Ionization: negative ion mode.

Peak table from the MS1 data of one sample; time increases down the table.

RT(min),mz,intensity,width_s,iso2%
1.59,1388.066,2.2e1,3,-
1.60,478.024,3.9e1,8,-
1.60,1350.140,2.3e1,5,-
1.60,694.994,1.7e1,6,-
1.60,116.934,1.2e1,7,-
1.61,506.982,6.2e1,7,-
1.61,618.930,4.2e1,7,-
1.61,345.916,3.6e1,4,-
1.61,178.022,3.1e1,8,-
1.61,506.015,2.7e1,8,-
1.61,684.896,2.1e1,4,-
1.61,537.971,2.1e1,4,-
1.61,168.894,1.7e1,8,-
1.61,635.928,9.1e0,4,-
1.62,248.854,5.3e1,6,-
1.62,896.078,4.6e1,6,-
1.62,685.895,1.5e1,6,-
1.62,1389.063,9.1e0,4,-
1.62,1363.058,7.4e1,6,-
1.62,437.372,6.3e1,8,-
1.62,530.969,2.5e1,5,-
1.62,584.944,1.8e1,5,-
1.63,931.002,3.5e1,7,-
1.63,1368.061,3.3e1,6,-
1.63,345.912,3.0e1,4,-
1.63,963.947,2.5e1,9,-
1.63,1349.115,2.3e1,4,-
1.63,918.136,2.0e1,4,-
1.63,491.958,1.9e1,5,-
1.63,103.925,1.2e1,4,-
1.64,488.960,6.8e1,9,-
1.64,437.700,5.7e1,6,-
1.64,437.256,4.6e1,5,-
1.64,290.994,3.6e1,5,-
1.64,436.259,3.1e1,10,-
1.64,226.884,2.4e1,10,-
1.64,1802.134,1.8e1,6,-
1.64,932.023,1.6e1,4,-
1.64,424.879,9.1e0,6,-
1.64,763.218,7.1e0,3,-
